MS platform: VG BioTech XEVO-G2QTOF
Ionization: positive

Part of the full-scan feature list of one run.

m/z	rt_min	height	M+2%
511.202	4.30	6.2e2	-
511.194	4.31	7.2e2	-
637.167	4.31	5.3e2	-
650.223	4.31	4.1e2	-
255.160	4.31	4.0e2	-
637.151	4.31	4.3e2	-
666.237	4.31	3.7e2	-
551.110	4.32	4.6e2	-
581.197	4.32	3.8e2	-
450.110	4.32	8.3e2	-
650.229	4.33	6.6e2	-
401.159	4.33	5.2e2	-
533.204	4.33	3.7e2	-
637.159	4.33	4.4e2	-
705.231	4.33	3.8e2	-
371.203	4.34	5.5e2	-
236.141	4.34	6.9e2	-
566.169	4.34	3.8e2	-
565.155	4.35	7.8e2	-
666.217	4.35	3.7e2	-
650.219	4.35	5.3e2	-
609.180	4.35	4.0e2	-
609.160	4.35	7.9e2	-
563.194	4.35	4.8e2	-
595.194	4.35	4.3e2	-
186.955	4.35	3.6e2	-
171.995	4.35	3.6e2	-
653.149	4.35	3.5e2	-
149.133	4.36	5.1e2	-
563.203	4.36	4.7e2	-
112.018	4.36	3.6e2	-
405.136	4.36	6.2e2	-
511.192	4.36	4.3e2	-
141.088	4.36	3.6e2	-
192.146	4.36	1.0e3	-
288.059	4.36	7.1e2	-
609.153	4.36	4.6e2	-
563.190	4.36	7.8e2	-
705.245	4.37	6.8e2	-
450.111	4.37	8.7e2	-
416.266	4.37	4.7e2	-
565.163	4.37	4.6e2	-
705.222	4.38	5.8e2	-
171.992	4.38	3.5e2	-
141.091	4.38	4.4e2	-
706.239	4.38	3.8e2	-
705.237	4.38	8.9e2	-
288.058	4.39	6.9e2	-
563.200	4.39	5.2e2	-
303.049	4.39	4.0e2	-
186.956	4.39	4.6e2	-
606.265	4.39	5.2e2	-
636.240	4.39	3.6e2	-
371.203	4.40	4.6e2	-
595.190	4.40	3.6e2	-
240.150	4.41	5.4e2	-
595.166	4.41	7.2e2	-
169.976	4.41	4.8e2	-
479.120	4.41	8.7e2	-
606.258	4.42	8.5e2	-
158.002	4.42	4.4e2	-
479.117	4.43	9.0e2	-
409.163	4.43	8.5e2	-
1018.416	4.43	4.6e2	-
371.207	4.44	5.1e2	-
1018.394	4.45	4.2e2	-
151.111	4.45	3.5e2	-
745.340	4.45	3.9e2	-
110.020	4.45	6.3e2	-
535.102	4.46	3.5e2	-
610.153	4.46	4.0e2	-
931.162	4.46	4.4e2	-
607.149	4.46	3.7e2	-
930.916	4.46	6.1e2	-
744.536	4.46	5.8e2	-
744.936	4.46	7.6e2	-
745.140	4.46	7.3e2	-
450.111	4.46	4.0e2	-
565.220	4.46	4.0e2	-
583.222	4.46	7.5e2	-
565.209	4.46	5.3e2	-
836.294	4.47	4.1e2	-
744.741	4.47	8.4e2	-
678.246	4.48	7.5e2	-
931.183	4.48	5.2e2	-
930.929	4.48	7.2e2	-
272.067	4.48	4.7e2	-
930.900	4.48	4.4e2	-
588.266	4.48	5.8e2	-
606.268	4.48	5.0e2	-
149.044	4.48	4.3e2	-
744.549	4.48	3.7e2	-
220.126	4.48	3.5e2	-
294.632	4.48	4.7e2	-
679.245	4.48	4.4e2	-
744.943	4.48	6.8e2	-
294.637	4.48	5.6e2	-
930.672	4.48	5.4e2	-
588.252	4.48	5.1e2	-
678.240	4.49	9.7e2	-
583.214	4.49	3.5e2	-
836.278	4.49	6.7e2	-
664.215	4.50	5.2e2	-
637.242	4.50	5.1e2	-
679.235	4.50	3.7e2	-
416.258	4.50	6.2e2	-
1018.418	4.51	5.6e2	-
687.226	4.51	4.2e2	-
416.269	4.51	7.4e2	-
606.269	4.51	4.8e2	-
594.304	4.51	9.8e2	-
192.149	4.51	8.5e2	-
660.251	4.51	4.3e2	-
664.205	4.51	8.1e2	-
450.112	4.51	6.2e2	-
273.073	4.51	3.7e2	-
210.158	4.52	5.0e2	-
135.080	4.52	4.6e2	-
678.253	4.53	6.1e2	-
424.118	4.53	5.6e2	-
435.127	4.53	6.8e2	-
410.165	4.53	6.8e2	-
595.310	4.53	6.2e2	-
393.190	4.53	4.8e2	-
411.162	4.53	3.6e2	-
163.148	4.53	4.6e2	-
632.199	4.53	9.0e2	-
834.303	4.53	7.1e2	-
637.253	4.54	1.0e3	-
632.212	4.54	8.6e2	-
149.132	4.54	7.6e2	-
651.215	4.54	6.8e2	-
638.246	4.54	4.3e2	-
652.234	4.54	3.6e2	-
690.224	4.54	4.9e2	-
173.133	4.54	6.1e2	-
779.253	4.54	5.9e2	-
660.245	4.54	3.8e2	-
411.173	4.54	4.8e2	-
424.115	4.54	4.7e2	-
646.261	4.54	4.4e2	-
417.274	4.54	3.6e2	-
182.986	4.55	3.7e2	-
193.157	4.55	4.9e2	-
405.129	4.55	4.2e2	-
650.197	4.55	9.3e2	-
149.130	4.56	5.0e2	-
447.220	4.56	6.7e2	-
211.129	4.56	3.8e2	-
651.219	4.56	6.9e2	-
579.187	4.56	4.7e2	-
536.118	4.57	4.2e2	-
834.298	4.57	5.9e2	-
563.197	4.57	5.0e2	-
416.269	4.57	4.9e2	-
287.055	4.57	3.8e2	-
301.073	4.57	8.7e2	-
192.147	4.57	4.0e2	-
301.070	4.58	8.0e2	-
835.263	4.58	4.6e2	-
209.150	4.58	5.4e2	-
536.107	4.58	3.9e2	-
678.233	4.58	6.4e2	-
465.231	4.58	5.9e2	-
651.236	4.58	3.8e2	-
579.193	4.58	5.2e2	-
301.067	4.59	4.7e2	-
287.059	4.59	4.6e2	-
163.038	4.59	5.6e2	-
565.223	4.60	3.7e2	-
449.104	4.60	9.2e2	-
465.127	4.61	4.2e2	-
159.065	4.61	5.6e2	-
110.021	4.61	5.6e2	-
625.150	4.62	3.6e2	-
565.209	4.62	4.8e2	-
563.204	4.62	3.9e2	-
467.245	4.62	4.7e2	-
625.161	4.63	8.4e2	-
630.213	4.63	1.0e3	-
186.955	4.63	4.0e2	-
433.114	4.63	5.7e2	-
625.151	4.63	6.6e2	-
119.085	4.64	5.8e2	-
423.104	4.64	4.5e2	-
835.285	4.64	4.3e2	-
565.218	4.65	3.9e2	-
779.265	4.65	5.2e2	-
605.258	4.65	3.8e2	-
450.110	4.65	6.3e2	-
169.977	4.66	4.9e2	-
491.170	4.66	5.1e2	-
778.267	4.66	8.5e2	-
110.020	4.66	6.8e2	-
664.220	4.67	4.5e2	-
604.250	4.67	5.3e2	-
590.282	4.67	4.3e2	-
186.957	4.68	5.1e2	-
112.018	4.68	5.0e2	-
158.002	4.68	5.0e2	-
662.234	4.68	4.8e2	-
779.257	4.68	3.5e2	-
662.248	4.71	6.8e2	-
527.191	4.71	6.9e2	-
191.140	4.71	4.0e2	-
636.259	4.72	4.0e2	-
609.159	4.72	3.9e2	-
834.277	4.73	7.3e2	-
620.248	4.73	6.0e2	-
509.178	4.73	1.1e3	-
128.951	4.74	5.2e2	-
545.194	4.74	4.1e2	-
169.976	4.74	3.6e2	-
620.255	4.74	9.1e2	-
527.210	4.74	3.5e2	-
636.243	4.74	4.7e2	-
707.237	4.74	3.8e2	-
644.175	4.75	4.0e2	-
643.162	4.75	7.3e2	-
211.126	4.75	4.2e2	-
643.192	4.75	4.1e2	-
566.212	4.75	3.8e2	-
209.154	4.75	6.0e2	-
457.207	4.75	9.9e2	-
705.252	4.75	8.7e2	-
163.039	4.75	5.6e2	-
692.236	4.75	4.0e2	-
609.162	4.75	3.7e2	-
634.221	4.75	1.0e3	-
643.174	4.75	7.6e2	-
191.143	4.76	1.0e3	-
706.234	4.76	9.5e2	-
611.186	4.76	3.7e2	-
211.122	4.76	3.6e2	-
439.193	4.76	4.7e2	-
527.200	4.76	3.5e2	-
835.291	4.76	4.5e2	-
561.184	4.76	3.8e2	-
565.224	4.77	5.4e2	-
635.242	4.77	5.0e2	-
820.285	4.77	7.9e2	-
158.002	4.77	4.0e2	-
620.245	4.77	3.5e2	-
433.112	4.78	6.1e2	-
705.242	4.78	9.4e2	-
570.251	4.78	4.5e2	-
1296.442	4.78	3.5e2	-
433.118	4.79	5.7e2	-
211.122	4.79	5.4e2	-
588.266	4.79	4.4e2	-
565.217	4.79	9.9e2	-
1295.407	4.79	3.6e2	-
625.159	4.79	5.2e2	-
633.229	4.79	5.1e2	-
661.244	4.79	5.1e2	-
664.203	4.79	4.9e2	-
186.956	4.79	3.9e2	-
663.242	4.80	1.0e3	-
664.212	4.80	6.8e2	-
820.277	4.80	5.6e2	-
778.251	4.80	3.9e2	-
663.251	4.80	8.7e2	-
779.268	4.80	4.3e2	-
819.316	4.80	4.0e2	-
634.239	4.80	1.0e3	-
661.254	4.80	4.9e2	-
570.255	4.81	6.5e2	-
604.261	4.81	4.6e2	-
285.627	4.81	4.4e2	-
1230.423	4.81	3.5e2	39
588.262	4.81	3.7e2	-
625.147	4.82	4.3e2	-
567.209	4.82	9.2e2	-
661.244	4.82	5.1e2	-
691.238	4.82	6.0e2	-
449.107	4.83	6.7e2	-
691.221	4.83	5.1e2	-
663.257	4.83	4.4e2	-
763.263	4.83	4.3e2	-
810.340	4.83	5.1e2	-
818.294	4.83	9.6e2	-
547.201	4.83	5.1e2	-
431.220	4.84	3.8e2	-
449.232	4.84	9.7e2	15
567.205	4.84	9.4e2	-
691.227	4.84	7.4e2	-
467.231	4.85	5.4e2	-
678.253	4.85	3.5e2	-
819.280	4.85	4.1e2	-
810.329	4.85	3.9e2	-
209.151	4.86	4.6e2	-
468.243	4.86	3.5e2	-
519.204	4.86	5.7e2	-
301.623	4.86	3.5e2	-
112.018	4.87	4.8e2	-
553.245	4.87	6.1e2	-
835.298	4.87	5.1e2	-
678.234	4.87	3.7e2	-
110.019	4.87	6.4e2	-
301.626	4.87	5.7e2	-
209.153	4.87	4.4e2	-
483.202	4.87	5.7e2	-
761.263	4.88	4.6e2	-
808.319	4.88	6.4e2	-
553.247	4.88	4.8e2	-
301.621	4.89	5.7e2	-
631.215	4.89	4.1e2	-
130.966	4.89	5.8e2	-
627.178	4.89	3.6e2	-
602.240	4.89	5.7e2	-
779.241	4.89	4.8e2	-
808.332	4.89	4.7e2	-
566.217	4.90	3.6e2	-
501.211	4.90	6.2e2	-
158.003	4.90	5.3e2	-
1274.374	4.90	3.5e2	-
628.259	4.90	7.2e2	-
631.204	4.90	4.6e2	-
483.206	4.91	1.0e3	-
780.256	4.91	3.8e2	-
483.199	4.91	9.3e2	-
628.248	4.91	4.6e2	-
495.166	4.91	3.8e2	-
610.166	4.91	4.2e2	-
501.218	4.92	3.5e2	-
511.197	4.92	1.0e3	-
457.204	4.92	9.5e2	-
186.958	4.92	3.7e2	-
545.201	4.92	3.6e2	-
359.280	4.92	3.7e2	-
421.184	4.92	6.2e2	-
650.217	4.92	9.9e2	-
549.127	4.92	4.6e2	-
611.173	4.92	3.7e2	-
209.154	4.93	5.8e2	-
449.108	4.93	6.5e2	-
527.198	4.93	7.5e2	-
133.101	4.93	5.5e2	-
457.218	4.93	3.8e2	-
650.226	4.94	4.5e2	-
618.239	4.94	9.9e2	-
511.196	4.94	8.0e2	-
630.272	4.94	4.3e2	-
629.194	4.94	3.9e2	-
495.152	4.94	3.5e2	-
835.267	4.94	3.7e2	-
581.203	4.95	6.5e2	-
565.208	4.95	3.6e2	-
111.020	4.95	1.1e3	-
649.231	4.95	7.4e2	-
169.978	4.95	4.0e2	-
778.265	4.95	3.9e2	-
545.203	4.95	3.7e2	-
509.183	4.95	3.6e2	-
621.256	4.96	6.3e2	-
621.245	4.97	5.6e2	-
835.266	4.97	7.7e2	-
621.260	4.98	6.2e2	-
835.289	4.98	8.5e2	-
649.220	4.98	3.7e2	-
169.975	4.98	3.6e2	-
169.980	4.99	3.4e2	-
648.213	4.99	8.9e2	-
186.955	4.99	4.9e2	-
449.108	5.00	5.6e2	-
533.186	5.00	4.7e2	-
511.195	5.00	3.8e2	-
778.254	5.01	5.3e2	-
761.121	5.01	4.0e2	-
763.132	5.01	3.8e2	-
1151.326	5.01	8.7e2	-
481.187	5.01	5.2e2	-
1249.337	5.01	4.8e2	-
1170.343	5.01	4.3e2	-
613.198	5.01	3.8e2	-
765.129	5.01	3.8e2	-
1152.331	5.02	5.4e2	-
191.142	5.02	5.4e2	-
648.184	5.02	7.4e2	-
481.184	5.02	8.1e2	-
666.184	5.02	8.0e2	-
761.138	5.02	4.3e2	-
1170.324	5.03	3.8e2	-
586.248	5.03	5.2e2	-
195.139	5.03	4.0e2	-
666.195	5.03	6.9e2	-
777.275	5.04	6.0e2	-
628.169	5.04	7.0e2	-
581.209	5.04	5.0e2	-
763.134	5.04	5.7e2	-
1171.335	5.04	4.1e2	-
1252.330	5.04	4.1e2	-
777.253	5.04	7.6e2	-
659.384	5.04	5.1e2	-
586.228	5.04	3.7e2	-
590.148	5.04	3.6e2	-
586.253	5.04	4.1e2	-
158.966	5.04	3.5e2	-
628.156	5.05	4.3e2	-
1071.391	5.05	5.8e2	-
